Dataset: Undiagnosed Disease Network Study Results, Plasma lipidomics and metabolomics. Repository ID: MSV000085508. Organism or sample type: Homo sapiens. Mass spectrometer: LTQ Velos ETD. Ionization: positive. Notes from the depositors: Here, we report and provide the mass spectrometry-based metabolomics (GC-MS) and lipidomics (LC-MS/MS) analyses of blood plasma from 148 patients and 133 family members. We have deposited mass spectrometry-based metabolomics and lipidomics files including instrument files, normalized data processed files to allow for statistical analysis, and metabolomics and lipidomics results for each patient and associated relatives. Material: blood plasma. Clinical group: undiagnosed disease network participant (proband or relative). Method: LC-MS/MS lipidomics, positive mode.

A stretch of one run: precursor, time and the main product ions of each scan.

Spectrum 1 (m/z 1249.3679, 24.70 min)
(1202.0881 100);(1218.1666 27);(1130.1034 11);(1234.0720 9);(1217.2302 6);(979.5921 6);(1202.8910 4);(1144.0580 4);(1056.1069 3);(1200.3639 3);(980.3785 3);(978.1054 2);(1042.0833 2);(1129.0967 2)

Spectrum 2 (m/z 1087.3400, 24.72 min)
(237.0791 100);(238.0796 34);(239.0756 22);(223.0643 5);(207.0685 4);(240.0778 4);(163.0600 3);(312.0980 3);(221.0843 3);(225.0457 2);(207.0309 2);(311.0973 2)

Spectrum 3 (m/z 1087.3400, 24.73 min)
(237.0970 100);(238.0811 42);(239.1093 25);(311.0894 15);(313.1119 13);(355.0765 13);(372.0436 11);(312.1267 9);(460.0789 8);(267.0225 7);(371.0870 7);(385.0921 7);(609.1484 6);(356.1490 6)

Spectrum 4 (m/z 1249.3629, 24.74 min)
(1201.2000 100);(1217.1671 41);(1128.9211 16);(1054.9935 8);(1199.8577 8);(1233.2705 7);(1041.0583 5);(979.3295 5);(1143.1112 4);(1216.0472 4);(1232.5928 4);(978.6772 3);(1039.9695 2)

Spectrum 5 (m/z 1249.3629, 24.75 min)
(1200.1473 100);(1215.9828 53);(1127.9904 23);(1231.8958 16);(1199.0242 10);(1142.0325 7);(978.0988 7);(1215.1561 6);(1053.9902 6);(1160.9080 4);(965.9901 4);(1039.9812 4);(1127.2952 4);(977.2249 4)

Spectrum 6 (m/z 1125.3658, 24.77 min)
(658.5811 100);(527.6836 95);(105.1063 93);(382.3841 90);(95.0566 88);(404.0316 87);(137.9933 87);(806.4847 86);(410.1541 84);(370.6579 84);(631.6735 84);(635.6062 84);(867.0305 84);(501.1263 80)

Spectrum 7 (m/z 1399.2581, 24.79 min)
(1277.9065 100);(1365.9194 37);(1189.9135 24);(1294.0989 20);(1276.9283 18);(1263.9515 17);(1293.4908 13);(1351.9844 13);(1276.0913 11);(1101.9866 9);(1188.9006 8);(1175.8472 8);(1116.0349 7);(1367.8802 7)

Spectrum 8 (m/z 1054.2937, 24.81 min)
(281.0507 100);(221.0841 98);(355.0692 95);(341.0173 68);(149.0446 64);(356.0702 49);(299.0609 48);(225.0426 45);(342.0176 33);(147.0654 33);(359.0280 33);(282.0511 32);(415.0356 31);(207.0319 29)

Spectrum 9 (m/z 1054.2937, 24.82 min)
(355.0692 100);(281.0505 92);(221.0840 89);(341.0171 71);(149.0445 51);(299.0613 46);(225.0424 34);(415.0355 33);(359.0280 28);(207.0319 26);(147.0652 25);(285.0092 23);(266.9987 22);(239.0944 21)

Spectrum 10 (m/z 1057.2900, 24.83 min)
(221.0840 100);(281.0507 86);(355.0690 67);(149.0446 63);(356.0699 58);(341.0170 53);(357.0674 48);(225.0426 46);(299.0610 42);(282.0513 41);(222.0845 36);(147.0653 34);(342.0178 34);(283.0480 30)

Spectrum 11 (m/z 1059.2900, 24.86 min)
(357.0316 100);(356.0446 77);(355.0244 74);(358.0422 54);(431.0502 46);(281.0307 45);(283.0141 43);(282.0335 36);(505.0574 35);(432.0281 33);(506.0269 31);(430.0682 28);(359.1066 27);(429.0289 21)

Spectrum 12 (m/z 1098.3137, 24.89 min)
(1081.4971 100);(281.0718 55);(577.1760 55);(1074.8864 44);(1055.5974 41);(355.0934 37);(1010.8285 36);(505.9957 32);(1056.7158 31);(268.9564 30);(562.4980 26);(720.7147 25);(1083.0206 24);(1011.9143 24)

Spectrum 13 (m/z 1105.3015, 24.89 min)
(761.5848 100);(1048.7684 54);(1073.4417 50);(760.8845 45);(1089.5498 43);(419.2180 41);(673.6453 33);(992.8221 27);(753.3849 24);(357.0680 24);(1088.4915 23);(1046.9961 22);(226.0481 22);(1021.5526 22)

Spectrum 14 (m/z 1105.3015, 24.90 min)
(760.5120 100);(464.8171 45);(466.5293 31);(761.4944 31);(759.3723 31);(1069.6729 28);(989.7028 24);(1051.1353 19);(1075.9623 19);(700.4299 18);(1071.5654 17);(1086.6429 17);(430.0779 17);(327.0577 17)

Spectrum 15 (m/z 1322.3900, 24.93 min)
(1273.2236 100);(1272.6130 34);(1051.1083 13);(977.1483 5);(829.0543 2);(681.0825 2)

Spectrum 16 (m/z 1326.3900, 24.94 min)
(237.0792 100);(238.0793 30);(239.0760 27);(223.0638 10);(311.1014 7);(207.0690 6);(240.0739 4);(874.8669 3);(858.0040 3);(281.0517 3);(167.9677 3);(697.7714 3);(224.0646 3);(225.0409 3)

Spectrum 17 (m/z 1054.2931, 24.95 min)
(281.0508 100);(221.0842 95);(355.0695 88);(341.0174 62);(149.0446 54);(356.0703 49);(299.0612 48);(225.0425 44);(147.0655 37);(207.0323 30);(359.0290 29);(342.0170 29);(266.9989 28);(415.0374 28)

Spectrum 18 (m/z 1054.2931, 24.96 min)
(355.0691 100);(281.0508 99);(221.0840 94);(341.0172 75);(149.0446 45);(299.0609 43);(225.0425 37);(359.0279 33);(415.0361 32);(147.0653 31);(266.9985 26);(285.0091 26);(207.0319 22);(400.9840 22)

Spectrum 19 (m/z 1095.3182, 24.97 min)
(1037.9685 100);(1077.9315 73);(838.6158 56);(816.5055 36);(798.4952 35);(469.3674 29);(1089.6371 27);(1078.7211 24);(856.8806 23);(1013.0776 21);(1079.6755 20);(431.2184 14);(1057.3168 13);(760.6688 11)

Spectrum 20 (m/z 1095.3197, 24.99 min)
(1078.8097 100);(1077.7124 36);(813.5684 34);(759.3547 29);(1034.1133 26);(815.7259 20);(1061.7407 20);(464.3201 15);(1044.8754 14);(785.3907 13);(630.6505 10);(1075.9309 10);(486.2474 9);(1059.9310 9)

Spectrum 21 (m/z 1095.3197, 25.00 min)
(787.6281 100);(785.5034 78);(788.6973 50);(1074.7689 49);(1062.5449 47);(1056.9225 46);(1036.8053 41);(1010.5391 38);(1038.0867 37);(1077.4025 36);(716.4854 34);(460.0918 34);(1058.3832 33);(1059.6346 32)

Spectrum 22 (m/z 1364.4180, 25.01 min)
(1275.8330 100);(1305.4716 82);(1306.7401 50);(1294.8240 50);(1312.6746 45);(1174.7850 37);(1230.5027 37);(1248.3875 37);(1085.1206 31);(1310.2511 25);(1288.7355 21);(1050.2836 14);(1321.0800 12)

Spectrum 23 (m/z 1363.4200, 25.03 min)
(752.4039 100);(1345.2732 66);(1304.3633 49);(1098.8545 48);(1272.2766 40);(1345.9766 37);(734.3344 37);(1301.9502 34);(1040.9661 31);(827.5280 28);(1013.7849 24);(1053.7888 24);(524.6868 23);(1327.1987 20)

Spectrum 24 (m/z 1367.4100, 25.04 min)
(360.0761 100);(1084.0289 85);(1350.2076 70);(445.2014 58);(1070.7737 56);(415.4012 47);(371.2395 45);(717.6229 42);(520.2051 41);(1279.1680 33);(340.9097 31);(1282.5525 28);(356.0924 27);(1306.6091 27)

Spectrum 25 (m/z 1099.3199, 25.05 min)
(1080.5781 100);(1081.8444 97);(1010.9148 86);(1014.5899 63);(487.5222 63);(578.2824 56);(1061.6543 51);(1082.4791 50);(962.6217 49);(837.5839 48);(237.9922 42);(428.1830 40);(1040.8724 39);(401.0204 39)

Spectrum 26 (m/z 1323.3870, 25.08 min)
(1275.0361 100);(673.5773 30);(672.6264 15);(674.5590 13);(1053.1729 7);(1052.3059 4);(979.2291 2)

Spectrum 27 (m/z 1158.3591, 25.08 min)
(237.0549 100);(238.0798 42);(311.0661 41);(371.0016 34);(430.1039 30);(355.0510 23);(682.0657 22);(311.9994 21);(830.1918 20);(607.2099 20);(608.2125 19);(356.1111 17);(459.1833 15);(1126.4395 14)

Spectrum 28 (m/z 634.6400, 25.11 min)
(265.2717 100);(264.2684 77);(266.2741 27);(283.2821 24);(282.2789 18);(616.6358 12);(253.2717 11);(252.2682 10);(284.2846 7);(368.3884 7);(634.6445 4);(369.3915 4);(254.2754 3)

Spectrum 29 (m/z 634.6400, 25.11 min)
(616.5891 100);(265.2297 57);(264.2436 42);(266.2355 26);(615.7484 22);(604.5816 14);(283.2241 6);(282.2353 5);(603.6372 4);(369.3828 4);(368.3748 3);(284.2330 3);(617.2830 3);(370.3727 3)

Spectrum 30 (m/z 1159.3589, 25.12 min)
(237.1540 100);(238.2667 82);(239.1298 34);(1103.5104 30);(312.1934 30);(430.1765 29);(356.0723 27);(355.1932 25);(357.0568 23);(684.2186 22);(608.3090 21);(385.3209 21);(252.1851 20);(282.2245 19)

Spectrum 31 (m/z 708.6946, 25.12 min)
(650.5925 100);(632.6294 92);(690.6995 33);(691.7618 13);(663.7543 11);(652.6180 9);(651.5012 9);(673.5579 8);(452.5390 8);(411.4382 7);(325.3633 7);(656.0217 7);(584.2826 6);(654.6359 6)

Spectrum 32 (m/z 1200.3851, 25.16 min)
(1183.8489 100);(1182.9230 66);(967.3901 14);(622.8967 13);(837.7922 12);(1165.9026 11);(1006.4657 11);(796.6648 10);(501.3903 9);(1141.6836 9);(1155.5575 9);(1112.0576 9);(867.5361 8);(1142.4755 8)

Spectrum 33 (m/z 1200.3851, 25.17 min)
(1182.8262 100);(1140.8287 23);(1184.5177 21);(544.6832 21);(1126.3151 17);(1142.3143 16);(823.7111 16);(1181.7789 15);(1139.9424 12);(1149.9050 11);(612.4478 11);(784.6536 11);(1080.5339 10);(1006.5779 8)

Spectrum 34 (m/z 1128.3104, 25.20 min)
(221.0841 100);(281.0508 88);(341.0173 84);(355.0693 76);(149.0446 60);(225.0426 47);(299.0611 43);(359.0278 39);(356.0698 37);(342.0176 33);(285.0092 32);(207.0319 31);(147.0655 31);(266.9986 31)

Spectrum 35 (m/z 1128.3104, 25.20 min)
(429.0521 100);(355.0662 97);(430.0567 57);(356.0477 42);(341.0120 39);(281.0495 35);(503.0685 22);(504.0368 17);(341.9961 15);(266.9958 14);(282.0579 12);(324.9838 12);(1112.2307 6);(369.0747 5)

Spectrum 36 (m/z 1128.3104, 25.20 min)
(355.0695 100);(221.0840 98);(281.0505 85);(341.0170 84);(149.0445 57);(225.0425 45);(359.0264 42);(299.0604 38);(266.9987 36);(415.0354 30);(207.0317 29);(147.0653 27);(285.0094 26);(400.9839 18)

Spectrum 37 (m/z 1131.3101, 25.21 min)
(221.0842 100);(281.0510 84);(355.0695 69);(341.0175 68);(149.0447 68);(225.0427 50);(356.0704 49);(342.0179 44);(282.0514 39);(147.0655 39);(299.0612 38);(359.0286 33);(222.0847 33);(343.0153 31)

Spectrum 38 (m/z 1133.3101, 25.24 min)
(221.0841 100);(281.0509 80);(149.0446 76);(343.0152 64);(357.0675 62);(341.0173 55);(355.0692 52);(283.0479 52);(356.0703 48);(282.0516 47);(225.0426 47);(223.0807 47);(222.0844 45);(342.0180 42)

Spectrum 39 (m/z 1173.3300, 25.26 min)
(1010.7835 100);(1126.4828 92);(1116.0656 65);(1145.4758 42);(1084.5282 42);(1156.1738 30);(939.5278 22)

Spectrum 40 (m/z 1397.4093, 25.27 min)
(1348.1670 100);(1347.2568 16);(1126.1278 13);(1052.2609 3);(1125.0114 3)

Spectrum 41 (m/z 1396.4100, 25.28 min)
(1347.2327 100);(1346.5085 22);(1125.1793 12);(1051.1354 5);(903.0305 3);(1124.4731 3);(1345.4272 2)

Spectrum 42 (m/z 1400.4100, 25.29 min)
(237.0790 100);(238.0797 33);(239.0759 22);(207.0673 11);(223.0633 9);(163.0605 5);(1257.8340 4);(1251.5173 4);(1196.5317 4);(311.0919 4);(284.2120 4);(294.8329 3);(898.5045 3);(464.2829 3)

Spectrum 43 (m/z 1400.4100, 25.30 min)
(1351.2179 100);(1350.2186 16);(1129.3314 7);(1127.4175 4);(1128.5840 4)

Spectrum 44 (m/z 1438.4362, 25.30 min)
(1420.6447 100);(1409.8157 89);(1384.3260 59);(1350.8822 56);(1376.3644 53);(1394.4691 43);(1262.8513 43);(1066.9061 41);(1393.2328 39);(1396.8822 34);(1340.0648 30);(1189.0137 28);(1093.8110 18);(335.0487 13)

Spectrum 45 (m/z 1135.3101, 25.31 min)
(357.0554 100);(431.0652 91);(432.0868 86);(433.0891 72);(358.1017 60);(356.0756 58);(434.0831 53);(343.0094 49);(359.0693 45);(430.1044 44);(355.1234 37);(344.0018 37);(429.0591 30);(283.0575 29)

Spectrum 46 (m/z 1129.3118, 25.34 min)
(221.0839 100);(281.0506 90);(341.0175 83);(355.0693 69);(149.0445 62);(225.0425 47);(207.0317 39);(359.0278 39);(356.0695 37);(299.0611 34);(342.0181 34);(147.0654 30);(285.0095 29);(266.9984 26)

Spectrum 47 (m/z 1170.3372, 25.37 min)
(1148.5179 100);(1096.8213 92);(938.5862 90);(1114.4252 81);(1137.3894 64);(1008.8115 55);(1151.3206 33);(637.2048 25)

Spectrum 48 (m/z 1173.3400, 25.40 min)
(1154.7856 100);(1125.8345 97);(838.8445 77);(1128.8916 68);(917.8091 62);(589.4109 58);(743.0612 55);(919.3804 46);(922.9077 46);(923.6955 46);(1145.6053 37);(1159.6401 35);(1116.6482 34);(471.2296 34)

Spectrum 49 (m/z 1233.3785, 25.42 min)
(237.0790 100);(238.0793 23);(239.0756 10);(223.0633 6);(207.0693 5);(311.0985 4);(281.0505 3);(221.0838 3);(225.0422 3);(684.8976 2);(617.6654 2);(601.5004 2);(313.0974 2);(191.0548 2)

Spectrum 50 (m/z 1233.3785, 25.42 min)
(311.0728 100);(355.1123 51);(385.1317 41);(371.0779 40);(1053.2489 39);(1127.3123 38);(831.2645 30);(681.1259 30);(459.0870 30);(429.1112 26);(281.0499 25);(357.2123 25);(905.3270 24);(372.1324 24)

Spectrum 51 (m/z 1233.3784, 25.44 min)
(311.0590 100);(385.0842 82);(355.0370 80);(1052.3536 75);(1126.0610 70);(281.0790 68);(371.1727 67);(607.1478 56);(608.1354 50);(459.1400 49);(312.1113 49);(429.1475 48);(978.3467 45);(1201.2921 40)

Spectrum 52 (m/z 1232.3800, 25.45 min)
(311.1181 100);(355.0436 89);(340.9670 58);(429.0650 45);(503.1594 45);(607.1125 45);(281.0258 41);(459.0117 40);(903.2947 39);(385.0582 38);(977.3537 34);(1125.2451 33);(755.2190 33);(1051.1501 33)

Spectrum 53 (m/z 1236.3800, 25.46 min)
(237.0790 100);(238.0798 31);(239.0753 24);(207.0682 7);(223.0632 6);(207.0321 5);(506.4926 5);(596.1052 5);(225.0461 5);(1233.7307 5);(1150.1045 4);(504.5017 4);(280.9633 4);(714.5601 4)

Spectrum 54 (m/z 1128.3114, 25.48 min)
(221.0841 100);(281.0508 82);(341.0173 75);(355.0691 74);(149.0447 58);(299.0610 45);(225.0426 41);(356.0699 35);(342.0179 29);(359.0280 29);(207.0325 26);(266.9987 26);(147.0656 25);(285.0098 25)

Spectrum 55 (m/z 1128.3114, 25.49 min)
(221.0841 100);(341.0174 93);(355.0694 92);(281.0508 89);(149.0446 53);(225.0426 48);(359.0276 43);(299.0611 43);(207.0320 30);(415.0362 30);(285.0092 29);(266.9988 29);(147.0653 28);(400.9844 23)

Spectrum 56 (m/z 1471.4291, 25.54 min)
(1422.2620 100);(1421.2982 21);(1200.3596 11);(903.1991 4);(1199.3125 4);(1407.3058 3);(607.9261 2);(1052.4315 2)

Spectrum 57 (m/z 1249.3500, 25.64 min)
(1201.0293 100);(614.9988 75);(607.1173 72);(1217.2209 64);(1224.3506 56);(1191.4823 51);(1230.6501 48);(1209.0615 42);(1221.2262 35);(1171.8550 31);(415.0195 31);(1211.8073 30);(1204.7189 30);(1225.4053 27)

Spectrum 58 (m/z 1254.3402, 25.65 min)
(1208.9113 100);(1237.7228 37);(1206.2490 37);(1217.4237 33);(1209.9746 29);(1218.9735 27);(671.6045 22);(1238.7452 22);(1197.9961 16);(1003.6115 14);(1137.7521 11);(1204.6016 11);(1236.5371 11);(1223.9685 10)

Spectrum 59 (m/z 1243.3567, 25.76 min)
(1226.8386 100);(1225.7927 83);(1236.4098 26);(1203.9370 26);(1184.4785 24);(1166.8160 21);(1209.9727 19);(1239.0909 19);(679.3410 18);(943.8715 15);(1237.0165 10);(1171.6896 9);(1196.5576 9)

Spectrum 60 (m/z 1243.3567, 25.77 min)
(1225.8925 100);(1224.8896 86);(1111.7684 12);(1110.6549 12);(917.9810 8);(1226.7826 8);(680.6562 7);(974.0828 7);(1202.8383 6);(1152.6791 6);(1227.5281 6);(375.2151 4);(910.5934 4);(819.6014 4)

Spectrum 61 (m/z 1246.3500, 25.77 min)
(1114.9232 100);(541.4075 54);(1192.2512 54);(736.4620 53);(1189.2472 51);(1227.6895 48);(1190.1648 43);(1130.5922 39);(1106.7202 39);(1217.2118 36);(783.4805 31);(1110.1272 27);(1207.2643 23);(1228.5742 23)

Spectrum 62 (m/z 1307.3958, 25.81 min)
(237.0791 100);(238.0790 19);(239.0740 10);(223.0635 10);(207.0679 7);(1097.6855 4);(452.9297 4);(639.4915 3);(259.1822 3);(196.9002 3);(499.4064 3);(448.0798 3);(348.1800 3);(94.8565 3)

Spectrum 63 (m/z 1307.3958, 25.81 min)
(311.0309 100);(607.2310 85);(312.1091 82);(978.9975 78);(831.2284 66);(385.1930 60);(608.3693 58);(1053.3268 57);(1219.7466 52);(429.1384 48);(1254.3596 40);(1003.4297 38);(533.0966 37);(1185.7439 37)

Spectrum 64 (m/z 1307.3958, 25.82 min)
(533.1577 100);(459.1354 84);(1289.8413 83);(371.1150 74);(311.0894 64);(897.5756 63);(830.2589 60);(607.1243 59);(1200.2617 55);(355.0478 50);(504.0978 43);(756.1994 37);(355.9763 37);(342.1435 36)

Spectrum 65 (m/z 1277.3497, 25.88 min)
(281.0509 100);(221.0840 92);(341.0171 75);(355.0695 72);(149.0444 59);(225.0427 46);(299.0608 41);(207.0317 34);(147.0656 33);(266.9989 32);(359.0272 30);(285.0092 28);(356.0688 25);(282.0507 24)

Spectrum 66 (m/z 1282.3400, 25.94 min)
(357.0577 100);(356.0301 74);(430.9879 74);(354.9918 65);(341.9119 52);(281.0109 49);(430.0720 47);(358.0089 38);(283.0112 38);(340.9863 37);(506.0175 34);(281.9564 32);(343.0487 32);(429.0206 32)

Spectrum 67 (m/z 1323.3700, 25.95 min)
(355.0944 100);(1274.2415 42);(1101.1300 38);(803.9148 26);(1305.7184 21);(829.4316 21);(1036.1282 20);(371.4415 16);(1236.0243 16);(341.3268 15);(1280.5214 14);(487.2914 10);(416.0816 10);(1052.4199 10)

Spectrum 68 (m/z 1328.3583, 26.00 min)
(1280.2285 100);(1310.8644 74);(1288.3179 64);(1284.6552 60);(736.7584 52);(1290.6222 47);(402.8558 40);(956.6860 38);(821.2405 38);(355.0897 30);(1271.9189 29);(1270.5044 26);(1025.6498 26);(1233.4075 25)

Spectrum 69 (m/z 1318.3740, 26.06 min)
(1268.4631 100);(823.5291 82);(1262.4034 46);(1302.6770 39);(1301.3479 36);(1300.6936 24)

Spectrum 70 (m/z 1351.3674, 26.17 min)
(281.0505 100);(221.0841 89);(341.0172 73);(149.0447 69);(225.0426 67);(355.0690 60);(299.0610 42);(207.0324 36);(359.0280 33);(147.0654 33);(285.0084 31);(266.9985 31);(282.0506 24);(400.9842 23)

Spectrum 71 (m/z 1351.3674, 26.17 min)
(221.0839 100);(281.0506 91);(341.0173 73);(225.0425 61);(355.0691 60);(149.0444 60);(299.0609 46);(285.0095 34);(207.0318 33);(359.0280 33);(147.0652 30);(266.9984 30);(282.0515 21);(239.0952 21)

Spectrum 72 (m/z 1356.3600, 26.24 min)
(221.0835 100);(149.0446 83);(281.0487 78);(147.0650 63);(357.0686 57);(283.0465 56);(356.0698 53);(223.0815 44);(658.5817 42);(239.0949 41);(225.0411 40);(1013.8508 40);(1097.4358 39);(626.1638 38)

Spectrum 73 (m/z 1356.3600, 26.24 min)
(357.1003 100);(432.1165 80);(429.0070 72);(431.0171 69);(355.0683 67);(356.0259 65);(430.0847 62);(433.0939 49);(341.0058 42);(358.0601 40);(342.0549 38);(327.0725 36);(505.0942 34);(358.9821 29)

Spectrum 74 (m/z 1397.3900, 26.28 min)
(1346.8992 100);(1347.9425 93);(1379.8735 78);(1357.1989 43);(325.1762 42);(1361.9102 38);(372.0489 31);(1309.3649 27);(1378.8588 24);(1364.4646 20);(1369.2744 17);(358.9989 15);(683.0262 14);(1144.7126 9)

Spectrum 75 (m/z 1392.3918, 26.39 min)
(1374.8094 100);(1375.8048 75);(1376.6268 40);(1260.8859 19);(1340.8898 16);(1327.2349 15);(1328.1405 14);(1273.2277 14);(490.9535 13);(1386.6539 10);(1216.7726 9);(1351.2712 9);(1335.8048 8);(925.5436 6)

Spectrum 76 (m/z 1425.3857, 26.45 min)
(281.0508 100);(221.0840 97);(149.0445 69);(341.0168 62);(225.0428 55);(355.0685 43);(299.0604 37);(285.0084 32);(207.0319 32);(359.0276 31);(342.0172 30);(266.9988 28);(147.0650 25);(282.0501 22)

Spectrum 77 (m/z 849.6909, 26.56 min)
(849.6985 100);(569.4565 50);(621.5211 36);(547.4725 5);(595.4895 4);(571.4777 4);(567.4433 3);(599.5174 3);(593.4757 3);(570.4476 2);(622.5045 1);(832.7248 1);(623.4861 1)

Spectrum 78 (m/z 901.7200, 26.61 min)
(621.4540 100);(622.3826 10);(599.4688 7);(623.3934 6);(619.4585 5);(883.7025 4)

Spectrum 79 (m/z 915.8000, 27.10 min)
(633.5312 100);(673.4160 55);(647.5654 49);(549.3847 46);(576.9535 43);(659.4117 31);(645.4389 29);(628.4954 27);(635.4577 27);(623.4861 25);(611.4866 25);(604.5780 24);(612.4099 24);(904.5293 22)

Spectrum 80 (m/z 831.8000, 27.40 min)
(572.4786 100);(571.5115 86);(524.4178 34);(525.3966 33);(570.5228 24);(523.4064 11);(814.6808 9);(575.5089 4);(549.4301 4);(603.5508 3)

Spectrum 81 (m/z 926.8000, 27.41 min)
(909.6755 100);(604.4884 87);(605.4736 64);(603.4916 35);(908.6634 31);(627.4628 21);(626.4437 17);(625.4587 16);(624.4789 16);(628.4554 11);(629.4547 9);(891.6835 8);(652.4456 7);(578.4591 7)

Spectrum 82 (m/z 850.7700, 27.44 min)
(551.4280 100);(550.4591 90);(577.4737 86);(576.4697 72);(549.5106 34);(579.4636 33);(578.4745 32);(833.7268 31);(605.4726 31);(553.4355 28);(552.4413 26);(604.4800 21);(575.4814 19);(603.5416 5)

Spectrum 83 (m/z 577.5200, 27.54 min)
(265.2107 100);(239.1841 52);(313.2035 30);(320.2598 28);(247.2185 24);(321.2413 19);(135.0115 18);(319.2292 17);(263.2236 16);(264.2217 15);(149.0659 14);(137.0616 12);(151.0588 11);(314.2494 10)

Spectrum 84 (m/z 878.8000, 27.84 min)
(578.4771 100);(579.4314 99);(605.4609 61);(604.4901 56);(577.4987 33);(861.6528 23);(603.5177 17)

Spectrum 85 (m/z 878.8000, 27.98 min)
(579.5001 100);(578.5394 92);(605.4987 77);(604.5054 68);(577.5043 47);(581.4899 23);(580.4749 23);(861.7103 22);(603.5067 18);(576.4956 18);(575.4727 5)

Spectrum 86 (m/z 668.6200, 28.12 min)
(370.2733 100);(371.2600 59);(369.2383 36);(651.4426 6)

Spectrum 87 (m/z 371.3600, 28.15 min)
(244.1902 100);(260.2248 70);(258.2073 66);(216.1261 60);(259.2126 58);(288.2399 54);(274.2013 52);(243.1333 52);(204.1180 47);(149.0352 46);(162.0912 46);(135.0325 45);(147.0294 44);(148.0255 42)

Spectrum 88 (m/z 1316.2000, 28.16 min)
(1299.1011 100);(1298.0577 59);(1281.0582 19);(1260.3181 15);(1183.9222 13);(1265.8894 11);(1273.7540 9);(1266.8846 8);(1228.7148 7);(1256.9757 7);(728.5231 5);(1252.7010 5)

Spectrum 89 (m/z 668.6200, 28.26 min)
(370.3440 100);(371.3304 63);(369.4188 37);(651.6741 8);(650.6815 2)

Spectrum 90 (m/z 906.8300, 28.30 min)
(607.5560 100);(606.5533 87);(605.5435 71);(604.5375 46);(603.5349 13);(265.2523 10);(633.5736 9);(266.2556 8);(632.5683 6);(578.5223 6);(579.5253 6);(95.0851 5);(577.5195 4);(109.1009 4)

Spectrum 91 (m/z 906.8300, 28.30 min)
(606.5707 100);(607.5339 97);(605.5659 79);(604.5641 52);(889.8707 19);(603.5671 17);(633.5415 10);(632.5373 7);(578.5099 7);(579.5173 6);(577.4946 5);(889.0358 4);(631.5721 2)
